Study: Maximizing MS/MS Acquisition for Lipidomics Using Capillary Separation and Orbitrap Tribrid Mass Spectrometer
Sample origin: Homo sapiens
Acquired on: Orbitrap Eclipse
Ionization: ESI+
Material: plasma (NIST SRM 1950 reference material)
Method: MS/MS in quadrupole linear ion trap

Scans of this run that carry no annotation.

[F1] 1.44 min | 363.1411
148.9460	999
56.9390	516
150.0110	318
250.8590	194
193.7860	163
329.1610	143
57.9501	141
87.0561	138
102.0130	134
300.3600	133
345.8620	125
346.2440	116
269.9360	108
142.0881	107
283.2100	106
145.0500	105
199.1730	105
243.8260	102

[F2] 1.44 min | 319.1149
99.0290	999
107.1460	390
302.0730	390
285.1460	364
291.7350	362
214.1220	342
80.9891	303
70.9640	300
120.9400	282
245.9120	264
57.0241	258
123.0630	238
125.0131	231
260.0300	229
216.2510	226
115.0000	216
225.2380	215
232.0541	215

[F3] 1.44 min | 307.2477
120.9550	999
213.2720	281
59.0460	146
212.9040	112
289.2510	112
148.9591	111
98.9420	109
133.0651	108
135.1271	106
56.8910	104
163.0441	80
123.0390	75
96.9460	66
187.0781	62
71.0770	58
260.9471	58
81.1081	57
111.0701	55

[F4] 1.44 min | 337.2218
86.9640	999
58.9491	930
319.1650	760
277.0581	417
57.0160	373
121.0040	343
109.1160	334
123.0540	332
150.9291	321
124.9850	277
275.1830	224
95.1140	220
291.2740	186
184.9900	177
96.9820	177
84.9791	156
69.0690	154
267.2570	151

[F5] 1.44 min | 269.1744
99.0630	999
54.8991	308
56.9031	65
80.9961	41
83.0260	32
69.0120	31
71.0101	29
85.0810	23
111.0920	22

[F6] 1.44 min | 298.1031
227.9580	999
226.9780	862
226.0440	608
54.9890	391
98.9970	373
284.2130	336
182.1950	293
81.0261	254
57.0400	247
266.0230	244
72.9110	243
283.7800	240
229.0550	214
282.9231	212
91.1000	208
87.9911	203
282.0451	189
113.0650	182

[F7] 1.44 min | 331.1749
149.0390	999
99.0500	518
272.1591	196
108.0510	178
247.0190	108
109.0571	105
225.0450	95
215.1570	94
168.8480	80
173.0381	80
265.0150	79
229.8430	75
273.1320	74
187.1501	74
236.9691	59
113.1230	58
129.1111	58
229.0081	53

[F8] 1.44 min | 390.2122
355.1110	999
228.1501	695
373.1480	689
123.1431	611
72.9500	600
98.9150	537
111.0861	478
86.9841	419
264.7851	397
345.1970	387
125.1390	354
329.9400	344
284.9130	324
56.9910	318
107.0831	306
274.0211	301
259.1611	300
262.1410	292

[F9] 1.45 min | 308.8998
58.9860	999
122.9961	125
117.1041	115
290.8860	72
56.9060	70
121.0050	68
212.8371	57
291.2380	54
101.0951	52
151.0960	48
205.2101	47
157.0411	40
251.1190	40
179.1350	38
54.9011	38
135.0290	37
231.0620	33
175.0481	33

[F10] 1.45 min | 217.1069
95.0451	999
141.0060	339
77.0480	192
105.0900	130

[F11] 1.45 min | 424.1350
98.9110	999
353.2350	431
100.0510	304
162.8181	246
138.9160	229
155.0111	227
371.1250	217
323.3750	208
256.1050	205
220.9270	176
294.2411	165
316.8710	160
379.3091	154
241.2251	146
189.1620	140
331.1420	139
80.8990	139
136.9551	135

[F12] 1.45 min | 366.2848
243.7370	999
244.1251	947
225.9860	861
58.9160	749
56.9150	577
84.9341	312
349.0240	250
330.9761	249
157.0171	230
100.8701	199
98.9710	177
69.0730	140
252.8811	135
309.1420	131
321.2920	129
120.8420	129
163.0651	125
111.1150	124

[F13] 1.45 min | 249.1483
193.0820	999
161.0901	907
118.0250	527
56.9370	337
121.1470	333
160.0380	295
133.1060	253
95.0440	237
58.9530	214
109.0520	176
123.1410	163
189.1051	161
106.9810	138
176.1200	120
137.0401	116
147.0681	113
85.9231	112
104.9900	108

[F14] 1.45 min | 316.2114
227.0260	999
57.0011	782
54.9270	756
149.9600	623
80.9850	553
90.9571	479
121.1151	463
203.0630	428
97.0611	337
204.0910	331
139.0500	319
140.1031	314
158.9001	303
93.0611	299
129.0990	296
55.9701	288
223.1920	284
226.1421	283

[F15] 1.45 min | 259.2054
158.8560	999
128.9861	973
185.0840	731
175.0420	641
167.0101	638
86.1100	629
215.1640	623
212.9491	601
241.1181	586
214.8500	562
196.9740	491
111.0040	465
54.9111	460
69.0160	457
101.0160	447
183.0061	410
159.1780	336
139.0281	315

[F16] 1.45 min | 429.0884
203.0760	999
204.0701	660
139.0791	267
185.0811	256
71.0851	239
185.9971	150
140.0320	141
56.9320	115
121.0880	101
81.0691	44
122.1650	41
97.0890	37
204.8571	33
72.0930	33
167.1011	32
148.9541	31
57.9500	21
87.9600	21

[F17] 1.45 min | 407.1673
56.9880	999
250.9541	735
279.2681	673
194.9711	617
71.0680	600
352.0001	593
112.9901	550
253.2050	534
371.9950	511
228.2670	505
342.3000	472
167.0130	460
320.2231	458
373.2751	434
263.0090	429
109.9580	426
318.9700	423
175.1130	419

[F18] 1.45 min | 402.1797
148.9140	999
227.1100	768
70.9251	762
225.9941	746
225.0131	604
298.1070	592
296.9751	414
222.9220	413
239.9861	389
301.1370	327
100.0670	280
221.1171	273
166.9900	267
228.0451	258
224.0250	253
387.0290	248
73.0790	216
284.9671	184

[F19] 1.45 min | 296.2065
226.0201	999
225.1370	281
224.8350	224
73.0021	217
91.0240	191
227.9970	172
87.0521	140
74.0591	103
226.7881	85
56.9940	67
227.1611	38
209.9621	38
278.1351	30
228.9540	26
222.0651	22
250.0251	22
210.9180	20

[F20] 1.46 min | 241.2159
196.9670	999
56.9630	620
95.0110	564
83.0540	449
104.9920	369
156.9601	356
71.0420	336
123.1061	331
69.0110	319
97.0971	290
222.9410	267
213.1150	261
109.1170	215
121.1000	208
67.0391	206
100.1370	195
212.7990	193
113.0520	175

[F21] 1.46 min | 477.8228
372.0470	999
227.0360	635
241.1410	567
240.7970	511
240.0731	474
301.9570	463
224.1690	405
228.0201	395
148.9860	390
239.0101	386
225.0261	366
298.1201	331
223.1431	310
297.0621	276
301.0820	275
408.2600	268
431.1040	244
220.9630	236

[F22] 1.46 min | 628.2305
225.0220	999
239.9660	742
239.0470	691
222.9460	661
227.1000	654
296.9860	614
226.0191	605
241.9391	531
222.0170	519
221.0120	469
295.9731	428
373.0010	395
300.9110	394
240.8720	385
229.0451	351
300.3120	330
357.0410	325
295.2151	299

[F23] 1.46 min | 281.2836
266.9920	999
72.9230	656
150.9711	448
90.9790	398
149.9610	395
262.9950	337
109.1220	295
264.8290	294
110.9501	246
71.0290	234
94.9990	221
68.9611	212
83.0970	190
225.0101	190
265.1400	189
85.0050	184
81.0841	160
86.9730	148

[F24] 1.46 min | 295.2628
225.0291	999
90.9741	238
72.9850	220
226.9850	168
56.9701	51
221.1200	24
228.8501	21

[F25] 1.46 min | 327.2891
98.9761	999
232.9820	295
251.0620	185
152.9811	163
175.0280	119
57.0440	107
309.1411	61
107.0911	53
67.0480	52
229.0070	52
171.0270	50
215.0730	41
291.1651	40
263.0700	40
191.0661	36
70.9131	35
59.0710	32
123.0640	31

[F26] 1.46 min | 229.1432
109.1020	999
101.0800	920
201.8581	789
108.0061	706
212.0970	595
68.9731	583
100.0910	524
91.1190	453
85.0590	432
148.0801	415
184.1160	399
115.1490	386
137.1320	350
156.0281	345
88.9000	335
116.0830	302
97.0130	299
69.9750	283

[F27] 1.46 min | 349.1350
147.0300	999
349.1350	431
229.0320	193
149.0000	111
56.9540	104
119.1350	65
270.9091	63
98.9780	55
153.0851	50
120.8621	48
305.1100	45
227.0521	41
161.0821	39
331.0050	38
119.8820	37
330.6870	36
137.0441	36
295.0620	35

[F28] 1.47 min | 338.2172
101.0770	999
320.0930	296
97.0800	239
87.9591	197
256.1721	171
191.1020	143
141.0291	140
83.0370	133
230.0521	127
319.7870	111
86.9180	110
116.9900	109
275.1130	101
321.1740	101
294.0930	100
174.0240	99
71.0830	98
248.9991	97

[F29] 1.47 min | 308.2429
101.0870	999
56.8950	561
58.8941	484
121.0070	363
73.0300	254
290.0751	240
128.9801	210
115.0870	209
122.0500	184
291.2130	162
214.0091	159
180.9160	135
249.1931	115
95.0701	114
159.0801	103
170.9460	97
213.0740	86
99.0430	81

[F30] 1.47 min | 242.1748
85.9311	999
158.0130	840
216.1090	824
160.0680	620
126.1460	536
175.9460	389
213.9170	308
70.9450	300
87.9970	272
56.8970	208
225.0460	202
114.0301	192
81.0590	160
84.0920	151
234.2000	144
68.9920	141
123.8291	139
104.9051	135

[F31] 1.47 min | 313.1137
91.0611	999
225.0831	719
92.0790	600
54.9440	569
148.9971	449
149.9870	317
80.9660	311
99.0731	64
153.0180	46
79.0230	40
57.0131	29
100.0830	23

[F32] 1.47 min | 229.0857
100.1281	999
229.0860	629
108.0021	303
68.9570	194
114.0250	135
115.0360	122
83.0181	91
150.9510	83
88.0910	53
81.1140	40
104.9650	39
109.1160	36
66.9331	31
173.0230	30
183.0961	29
71.0040	29
93.0260	27
97.0370	26

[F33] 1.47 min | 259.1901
112.9601	999
54.9940	337
216.0230	200
242.0561	149
110.9640	118
95.0761	103
147.9690	84
217.9310	84
147.1711	81
86.9670	70
100.0181	69
129.0500	62
225.0110	60
101.0030	59
134.1790	57
235.1340	56
119.0561	55
102.0781	51

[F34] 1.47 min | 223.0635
81.0680	999
105.0620	638
78.9870	323
56.9841	123
68.9721	94
99.0850	86
208.9830	80
147.1100	76
95.0880	73
83.0360	66
123.0721	56
97.1131	55
52.9710	41
197.2021	40
107.0910	38
183.0940	36
164.9300	34
119.1131	34

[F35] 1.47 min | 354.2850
59.0150	999
86.9820	699
103.0201	233
100.0580	199
100.9071	168
337.1930	158
87.9370	146
56.9040	126
225.2650	113
260.9411	109
142.0641	106
116.9520	93
266.9001	89
144.1260	87
296.2021	86
226.0500	81
125.0910	80
159.0551	72

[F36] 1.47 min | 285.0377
99.0281	999
54.9650	244
161.9380	157
269.0370	149
160.9910	125
117.0721	125
162.8641	118
218.0790	107
173.0541	104
56.9380	100
133.0870	91
95.0051	89
259.2080	82
215.1021	81
83.0420	80
121.1060	72
185.0320	70
229.2050	70

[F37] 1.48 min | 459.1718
225.9320	999
238.9890	931
299.9900	722
225.0051	708
167.0291	692
239.8810	691
222.1160	641
221.1060	551
149.0011	522
299.0310	504
296.2171	420
149.9910	343
167.9881	316
370.1030	237
90.9390	176
228.0970	175
295.0820	152
73.9160	143

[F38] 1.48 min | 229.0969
100.0660	999
69.0280	115
107.9990	103
114.0731	100
115.0190	51
88.1090	34
54.9470	31
142.1220	29
95.1110	22
73.0031	21
83.0830	21

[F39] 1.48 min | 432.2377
119.1110	999
135.0980	348
414.1770	109
89.1071	82
99.0480	80
362.0410	61
107.0171	50
90.8650	45
149.1450	41
132.9870	38
281.1920	36
191.9430	33
69.0580	31
360.7700	28
73.0640	27
176.9311	27
413.7500	26
213.7780	25

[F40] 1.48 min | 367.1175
244.1120	999
226.0010	526
58.9351	183
85.0320	173
56.9430	84
101.0630	51
197.1140	47
71.0581	43
294.8150	42
303.0851	34
183.0881	34
188.9200	31
269.0570	30
173.2010	30
311.1780	30
209.0650	28
348.8860	28
121.0791	28

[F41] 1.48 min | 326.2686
58.9740	999
56.9710	338
121.0530	283
71.0320	245
117.0971	229
85.0520	208
95.0180	170
183.0630	163
165.0081	130
146.9760	117
175.1760	101
308.0860	97
54.9110	94
85.9700	91
234.0950	89
89.0551	88
100.1321	84
101.0050	71

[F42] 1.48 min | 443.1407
203.1071	999
185.1070	241
71.0270	117
139.1490	105
56.9801	70
240.0811	44
121.0781	37
238.9960	34
222.0790	25
220.9810	23
166.9790	21

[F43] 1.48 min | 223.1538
149.0060	999
72.9970	196
90.9610	164
92.9500	90
75.0790	77
177.1240	66
209.0681	61
121.1111	52
135.1000	41
205.0510	36
109.0980	35
89.0030	26
123.0871	25
105.0210	24
91.9940	24
68.9910	22
58.9950	21
83.0420	21

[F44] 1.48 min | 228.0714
54.9161	999
83.0280	413
55.9721	340
84.1080	329
73.0120	199
95.0940	177
57.0380	156
200.0180	147
210.1301	104
87.9970	96
109.0751	84
80.9610	81
66.9870	77
71.0760	74
73.9260	73
97.0380	58
175.2020	54
78.9450	48

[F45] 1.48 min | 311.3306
239.0060	999
221.1080	773
224.9940	388
73.0120	195
91.0520	166
226.9220	99
56.9730	77
83.0230	57
71.0030	51
68.9700	47
238.1740	42
59.0490	39
293.0370	35
111.0760	33
125.1280	25
207.0180	23
223.0711	23
150.8711	21

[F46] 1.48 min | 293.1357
101.0861	999
58.9990	178
123.1010	116
149.0181	115
56.9410	98
275.1560	96
81.0861	59
111.1370	58
158.9620	55
236.9611	54
104.9990	51
175.0430	49
219.1481	49
108.9690	48
181.0220	48
102.0580	48
173.0430	47
151.1710	46

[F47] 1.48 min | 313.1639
91.0691	999
225.1010	566
92.0620	542
148.9041	392
149.9760	309
81.0311	273
99.0700	72
226.0291	45
57.0140	37
153.1960	26
79.0320	24

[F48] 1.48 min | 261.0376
57.0190	999
159.0771	932
148.8310	869
216.1380	829
219.1440	711
54.9961	645
173.0421	568
122.9171	521
215.1881	476
201.0820	448
203.0201	446
119.0500	420
113.0750	415
134.9580	395
120.9540	382
82.9071	346
159.9360	332
174.1351	331

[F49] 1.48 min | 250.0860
101.0890	999
231.9460	937
204.1450	918
161.9200	842
56.9850	839
206.1160	838
59.0660	604
81.1030	515
194.2430	496
107.0970	444
105.0580	424
176.0271	376
119.0780	350
161.0970	344
190.0261	340
79.0550	332
156.0341	330
239.9150	272

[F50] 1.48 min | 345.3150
222.1730	999
327.2541	543
242.9490	266
204.0820	228
164.0460	224
146.8761	187
123.1411	167
82.9921	147
68.9951	144
109.0600	143
172.9511	142
303.2530	127
175.0850	127
100.9480	126
125.1131	122
130.9410	122
213.1370	120
162.9270	119

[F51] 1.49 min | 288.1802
288.1830	999
98.9690	511
215.8830	389
68.9790	386
111.1030	339
100.0091	261
235.2661	261
69.9410	254
253.0581	240
109.0921	234
119.1441	211
231.9391	207
164.9821	196
113.0170	195
270.1220	175
271.2411	169
201.0031	168
220.2061	166

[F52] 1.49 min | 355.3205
285.0240	999
72.9380	714
91.0100	683
268.9280	98
56.9281	59
113.0590	49
83.0780	38
337.3040	32
66.9570	31
74.9600	31
266.9311	30
58.9300	29
109.1011	28
160.9450	25
185.0170	24
87.0490	23
85.1080	23
70.9860	20

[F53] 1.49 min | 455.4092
231.1760	999
395.3130	631
210.0831	449
244.0330	355
213.0831	345
86.0711	337
174.8770	298
150.8640	282
142.0010	281
366.9460	273
242.9751	264
172.9390	257
355.6650	242
134.8941	235
360.7810	231
180.8961	231
97.0860	225
266.9160	222

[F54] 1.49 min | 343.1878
163.0031	999
90.9781	562
73.0070	493
327.0400	363
56.9440	257
202.0080	209
93.0790	189
99.0050	176
100.9190	150
220.1330	122
74.9810	121
324.9141	117
95.0440	101
55.0041	95
119.1290	92
229.0110	89
143.0761	80
99.9870	74

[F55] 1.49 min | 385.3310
224.9740	999
239.0690	510
221.0960	347
298.9630	238
99.0571	233
72.9741	166
167.0450	162
226.9540	157
149.0860	151
90.9990	143
295.0350	117
281.1100	57
283.0481	30
243.8710	27
313.0390	27
159.9850	21

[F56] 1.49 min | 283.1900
142.0531	999
88.1021	370
54.9061	101

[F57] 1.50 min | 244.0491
83.0800	999
54.9681	710
159.9040	261
73.0750	204
216.0730	100
111.9530	95
226.0760	64
84.9300	58
132.0540	56
157.9040	55
188.0940	54
129.8491	42
114.1070	39
180.1300	38
161.9441	33
102.8911	28
141.9460	27
133.9830	27

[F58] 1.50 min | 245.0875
163.0150	999
144.9410	779
160.8860	756
99.1260	601
204.0190	561
54.9790	534
222.0310	524
217.0070	474
83.1111	300
84.0330	227
133.0701	198
55.9681	183
219.0151	181
72.9570	166
94.9720	145
97.0350	144
85.9680	143
187.0591	139

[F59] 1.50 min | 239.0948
221.9960	999
158.1001	789
91.0380	537
212.2041	476
135.0600	440
92.0400	401
87.9701	377
225.1060	312
105.1190	307
72.9130	304
173.9761	280
88.8960	276
56.9590	256
124.0591	250
204.1420	225
83.1010	224
107.1211	218
64.9601	211

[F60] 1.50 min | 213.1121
94.9130	999
140.9510	654
158.0591	374
77.0290	334
185.9530	263
56.9850	249
54.9690	210
121.0271	177
142.1400	175
81.0221	172
71.0311	156
168.1401	152
70.0771	152
72.9121	147
105.0971	136
98.0240	125
85.9381	122
127.0700	120

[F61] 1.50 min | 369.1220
286.0331	999
128.9910	824
72.9670	728
110.9990	530
91.0210	524
285.0730	459
101.0280	410
356.1541	368
130.0110	332
146.9220	311
112.0030	250
91.9650	199
300.9310	185
300.1300	176
56.9940	176
149.0340	166
71.0531	164
148.0310	153

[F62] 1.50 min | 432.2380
99.0360	999
84.9900	492
71.0560	476
119.0560	426
148.9811	321
208.9471	265
210.9181	227
360.8381	154
363.1030	151
56.9380	142
135.0661	129
135.9540	120
139.1370	80
69.9830	78
120.0030	76
76.9340	73
352.8770	72
283.2110	69

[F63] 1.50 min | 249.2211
193.0910	999
161.0320	924
56.9830	482
58.8920	461
137.0330	263
109.1260	227
132.8650	226
231.2061	221
191.0171	200
160.0951	193
175.0791	183
104.9390	157
86.0450	156
81.0141	156
135.0140	110
96.9560	109
213.1461	98
223.1371	89

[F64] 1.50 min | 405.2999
148.9861	999
297.9391	798
225.9670	559
71.1000	504
84.9680	478
222.9460	301
242.1211	297
387.0871	284
227.0600	247
56.9940	243
167.0670	235
302.1880	232
164.0501	215
135.0921	209
100.0190	202
299.7601	200
315.0370	182
228.1331	156

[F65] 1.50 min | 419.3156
171.1320	999
172.1871	885
85.0870	341
56.9301	246
403.0220	151
149.1780	150
151.0630	121
166.9410	110
325.1290	88
72.0120	81
210.1330	68
58.0440	67
209.0950	67
262.9830	66
135.1310	60
297.9850	59
135.8360	59
99.9950	57

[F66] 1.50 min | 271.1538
142.0470	999
88.0451	932
130.1331	785
54.9310	439
56.8921	358
99.0640	328
228.9751	322
95.0520	271
253.0301	235
108.9890	196
101.0640	185
111.0020	166
97.1001	149
125.1491	131
68.9410	123
81.0670	122
85.0481	115
147.0591	109

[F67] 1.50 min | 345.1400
99.0240	999
87.0180	428
223.1110	250
108.0220	239
222.0610	229
257.1291	162
146.9861	104
203.8610	96
247.8080	88
114.9941	82
275.2030	81
133.0711	79
328.9600	76
269.0561	69
97.1310	64
315.7920	64
205.1281	63
213.1350	58

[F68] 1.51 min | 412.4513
86.9911	999
59.0380	269
100.1290	215
370.0840	201
214.9690	187
182.1500	176
268.1480	173
213.1090	171
169.0920	159
80.9830	149
68.9641	141
327.2230	136
148.8600	135
97.0100	129
398.3970	118
103.0060	113
115.0271	107
141.9750	104

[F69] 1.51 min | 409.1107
228.9691	999
271.0220	762
409.1111	439
247.1660	55
327.3441	47
349.1090	43
222.9871	35
154.9420	35
368.1470	32
289.1660	31
205.0650	30
308.6770	28
350.7740	28
364.8700	28
163.9050	27
349.4150	26
309.7721	26
260.2500	26

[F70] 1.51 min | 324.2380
58.9440	999
101.0801	723
114.9910	556
164.2041	389
306.2040	276
95.0650	205
135.1300	190
268.0730	186
138.9941	186
289.0180	184
276.9131	174
262.2010	164
258.2870	160
182.9450	153
86.8830	151
156.8750	148
233.0181	138
261.1400	130

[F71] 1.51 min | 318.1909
99.0630	999
225.1770	359
112.9731	333
114.0161	279
300.9460	239
120.9130	185
75.0420	183
273.1910	174
94.9551	167
215.1970	131
81.1041	128
301.6730	119
71.0620	108
234.2291	106
109.1380	105
123.0850	105
224.7930	105
201.0201	104

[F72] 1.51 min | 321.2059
99.0260	999
121.0050	172
161.0070	151
95.0120	134
149.0031	108
81.0970	96
275.0210	92
163.2020	90
257.0951	82
83.0980	81
293.2970	67
276.8710	67
301.0550	64
285.3170	63
124.8690	61
264.9240	58
147.1521	57
184.8701	53

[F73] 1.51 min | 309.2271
240.0750	999
222.0011	864
226.0360	480
225.0581	472
221.0561	341
91.0780	261
73.0351	246
238.8720	244
58.9950	149
239.2310	137
73.9491	121
223.9910	97
183.1091	94
276.7160	83
153.1731	80
276.3070	76
100.9511	61
143.1480	59

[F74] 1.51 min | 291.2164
100.9940	999
123.1510	192
149.0100	167
59.0480	118
56.9100	117
71.0701	69
109.0840	65
219.0960	60
121.1340	56
197.0811	52
95.0491	52
141.1641	50
82.9300	45
163.1230	38
205.0231	37
181.1571	37
234.9991	36
136.9920	35
